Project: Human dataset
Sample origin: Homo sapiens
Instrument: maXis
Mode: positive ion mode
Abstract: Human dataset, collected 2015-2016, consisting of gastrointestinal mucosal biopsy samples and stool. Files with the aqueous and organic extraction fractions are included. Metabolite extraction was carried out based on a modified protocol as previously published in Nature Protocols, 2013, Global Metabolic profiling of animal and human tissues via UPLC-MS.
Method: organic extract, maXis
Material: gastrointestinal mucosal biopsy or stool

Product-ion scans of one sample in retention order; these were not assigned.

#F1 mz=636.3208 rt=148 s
Low abundance (0-8%):
535.7722 / 265.1308 / 498.2428 / 545.2790 / 283.0907 / 613.3044 / 307.6647 / 442.7441 / 342.1674 / 207.1261 / 413.7261 / 235.1178 / 185.1619 / 320.2177
Less abundant (8-33%):
155.0815 / 283.1362 / 212.1378 / 318.1288 / 116.0679 / 204.1034 / 266.1150 / 110.0695 / 185.0897 / 172.1078 / 213.0874 / 601.3391 / 500.2225 / 340.1616 / 251.1487 / 182.0792 / 127.0861 / 186.0879 / 308.1510 / 226.1541 / 361.1967
Abundant (33-100%):
203.1017

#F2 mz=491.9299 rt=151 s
Less abundant (8-33%):
199.0706 / 157.0635 / 290.0931 / 197.1631 / 301.1491 / 217.0778 / 185.1713 / 120.0764 / 130.0865 / 245.1653 / 283.1370 / 187.1054 / 171.1127 / 370.1685 / 203.0642 / 272.0838 / 396.2220 / 226.1552 / 197.1314 / 400.2046 / 224.1746 / 371.9785 / 173.0570 / 147.0732 / 284.1481 / 270.1848 / 339.2556 / 389.1678 / 116.0698 / 110.0703 / 302.1512 / 345.1942 / 145.0607
Abundant (33-100%):
129.1015 / 244.1651 / 147.1116

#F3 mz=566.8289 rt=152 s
Less abundant (8-33%):
136.0738 / 212.1046 / 254.1512 / 230.1129 / 558.3602 / 243.1404 / 228.1339 / 217.1359 / 231.0961 / 213.0853 / 487.2880 / 174.1296 / 184.0703 / 169.0958 / 315.2029 / 382.2112 / 257.1610 / 267.1701 / 168.0659 / 268.1680 / 546.3219 / 368.2366 / 463.2852 / 329.1797 / 356.1949 / 488.2875 / 97.0740 / 339.2249 / 133.0603 / 371.2281 / 156.0797
Abundant (33-100%):
173.1263 / 201.1197 / 216.1347 / 248.1269 / 129.1013

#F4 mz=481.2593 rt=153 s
Low abundance (0-8%):
240.1300 / 244.1286 / 213.0841 / 173.1251 / 209.1283 / 143.1159 / 184.0736 / 244.1643 / 215.1378 / 227.1015 / 355.1795 / 209.0893 / 472.2055 / 390.1760 / 386.1267 / 169.1342 / 386.1931 / 381.1316 / 313.1588 / 476.0533 / 201.0923 / 479.7382 / 198.1292 / 110.0696 / 173.0967 / 271.1528 / 120.0788 / 155.0868 / 158.0677 / 233.1149 / 300.1464 / 293.6764 / 466.3493 / 149.0969
Less abundant (8-33%):
129.1012
Abundant (33-100%):
481.2596

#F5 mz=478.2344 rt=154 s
Less abundant (8-33%):
139.0878 / 198.1262 / 130.0833 / 173.0910 / 184.1048 / 202.0919 / 226.1211 / 169.0963 / 313.1833 / 201.0853 / 215.1383 / 471.2514 / 185.0566 / 216.1350 / 115.0396 / 203.0859 / 197.1245 / 225.0433 / 257.0345 / 209.0889 / 240.1354 / 244.1265 / 293.1895 / 120.0809 / 243.1448 / 184.0682 / 244.1604 / 317.1800 / 199.1043 / 404.6869 / 234.1476 / 272.1719 / 356.1749 / 182.1343
Abundant (33-100%):
129.1023 / 213.0834

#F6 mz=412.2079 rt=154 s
Low abundance (0-8%):
227.0996 / 226.1212 / 110.0688 / 166.0608 / 130.0480 / 165.1340 / 150.0321 / 155.1021 / 369.2273 / 150.1132 / 186.0748 / 388.7326 / 262.1374 / 357.6772 / 286.1416 / 193.1224 / 141.0036 / 189.0873 / 331.7157 / 198.0837 / 310.0764 / 137.9891 / 314.2063 / 132.0818 / 168.0882 / 194.8555 / 203.0816 / 257.0717 / 256.1112 / 261.2455 / 227.1566
Less abundant (8-33%):
104.1059 / 412.2085 / 229.1434 / 124.9979
Abundant (33-100%):
184.0730

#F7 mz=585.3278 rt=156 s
Less abundant (8-33%):
141.1002 / 202.0816 / 299.1690 / 212.0636 / 186.0862 / 263.1115 / 185.0555 / 282.1402 / 313.1613 / 293.1324 / 136.0749 / 213.0510 / 195.0403 / 143.0473 / 343.1643 / 254.1478 / 143.1199 / 168.0742 / 155.0792 / 130.0843 / 184.1106 / 187.1498 / 382.2390 / 183.0636 / 326.1335 / 157.1312 / 212.1388 / 185.1614 / 231.0745 / 235.1195
Abundant (33-100%):
230.0772 / 129.1005 / 230.1477 / 300.1904 / 298.1403 / 169.0977

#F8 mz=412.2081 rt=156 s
Low abundance (0-8%):
109.0976 / 125.0005 / 185.0962 / 226.1272 / 209.0712 / 229.1502 / 135.9420 / 199.0697 / 407.1381 / 302.8143 / 237.1109 / 130.0489 / 256.0572 / 271.1497 / 330.1139 / 323.1422 / 118.0093 / 127.0916 / 215.0460 / 367.6745 / 201.0758 / 202.0688
Less abundant (8-33%):
412.2079 / 185.0770 / 394.2003 / 104.1049 / 155.1053 / 129.1026 / 229.1587 / 351.1388 / 98.9832 / 163.0192 / 166.0624 / 231.0427 / 110.0705
Abundant (33-100%):
184.0725

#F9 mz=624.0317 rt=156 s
Low abundance (0-8%):
477.9880 / 558.0145 / 475.9915 / 455.9870 / 393.9696 / 624.0317
Less abundant (8-33%):
540.0046
Abundant (33-100%):
622.0286

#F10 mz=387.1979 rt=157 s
Less abundant (8-33%):
109.0769 / 269.0453 / 265.1016 / 222.0898 / 218.0626 / 208.0746 / 166.0575 / 247.0860 / 181.0583 / 342.1508 / 137.0660 / 339.0931 / 110.0709 / 171.0624 / 254.0443 / 211.0676 / 254.0648 / 127.0848
Abundant (33-100%):
130.0490 / 236.0748 / 238.0889 / 257.0793 / 268.0455 / 222.0572 / 241.0347 / 213.9951 / 270.0603 / 145.0581 / 252.0513 / 237.0821 / 199.0687 / 224.0708 / 220.0796 / 190.0858 / 245.0495 / 155.0821

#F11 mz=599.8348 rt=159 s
Abundant (33-100%):
129.0999 / 120.0790 / 120.0646 / 427.7217 / 155.0819 / 270.1527 / 483.7684 / 353.6984 / 233.1481 / 344.1885 / 242.1819 / 427.2180 / 195.1137 / 266.1845 / 201.1268 / 266.1434 / 418.2176 / 143.1178 / 212.0984 / 441.2598 / 212.1392 / 363.1945 / 410.2134 / 382.2055 / 173.1233 / 213.1066 / 313.1569 / 171.1125 / 248.1577 / 418.7180 / 244.1751 / 141.1027 / 441.2419 / 284.1179 / 314.1923 / 362.7002

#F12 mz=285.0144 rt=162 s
Low abundance (0-8%):
109.0441 / 157.0098 / 132.0098 / 158.0036
Less abundant (8-33%):
130.0130 / 92.0466
Abundant (33-100%):
108.0414 / 156.0075
